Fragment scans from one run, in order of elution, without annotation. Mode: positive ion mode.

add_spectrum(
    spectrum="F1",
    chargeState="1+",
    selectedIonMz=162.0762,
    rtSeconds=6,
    mass_to_charge=[134.0813, 116.0707, 144.0656, 74.0604, 85.0286, 69.0339, 162.0759, 99.0442, 60.0449, 73.0288],
    relInt=[1000, 983, 949, 702, 628, 577, 561, 553, 427, 422]
)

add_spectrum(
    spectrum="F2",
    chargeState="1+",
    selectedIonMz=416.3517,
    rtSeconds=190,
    mass_to_charge=[416.3524, 134.9091, 80.0764, 342.9830, 76.9016, 123.9302, 59.9516],
    relInt=[1000, 83, 80, 77, 69, 67, 61]
)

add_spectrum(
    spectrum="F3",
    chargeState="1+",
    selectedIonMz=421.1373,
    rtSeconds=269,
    mass_to_charge=[421.1372, 99.0441, 90.9767, 158.9644, 349.1153, 363.8581, 168.1774, 293.9728, 150.8181, 373.0045],
    relInt=[1000, 645, 213, 109, 104, 85, 82, 73, 72, 67]
)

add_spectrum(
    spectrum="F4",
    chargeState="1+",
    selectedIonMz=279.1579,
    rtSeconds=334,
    mass_to_charge=[149.0235, 57.0704, 279.1568, 150.0269, 80.9481, 107.0703],
    relInt=[1000, 239, 182, 77, 44, 27]
)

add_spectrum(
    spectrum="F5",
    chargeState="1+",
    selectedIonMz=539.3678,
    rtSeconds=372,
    mass_to_charge=[321.1810, 395.2544, 322.1843, 293.1858, 245.1650, 265.1187, 317.1494, 335.1607, 396.2569, 265.1913],
    relInt=[1000, 433, 188, 117, 112, 106, 98, 92, 81, 79]
)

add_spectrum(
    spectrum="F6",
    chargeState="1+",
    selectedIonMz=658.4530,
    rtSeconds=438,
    mass_to_charge=[215.0703, 289.1435, 317.1384, 233.0809, 187.0754, 391.2116, 261.0758, 243.0653, 263.0916, 307.0813],
    relInt=[1000, 958, 734, 562, 511, 494, 463, 339, 312, 301]
)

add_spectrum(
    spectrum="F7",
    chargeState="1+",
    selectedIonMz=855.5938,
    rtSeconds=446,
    mass_to_charge=[402.1550, 384.1445, 356.1496, 338.1387, 448.1609, 310.1438, 403.1585, 458.2160, 420.1656, 374.1601],
    relInt=[1000, 800, 639, 597, 423, 369, 287, 240, 233, 220]
)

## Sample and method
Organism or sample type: Homo sapiens
Mass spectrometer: Q Exactive
Material: human milk
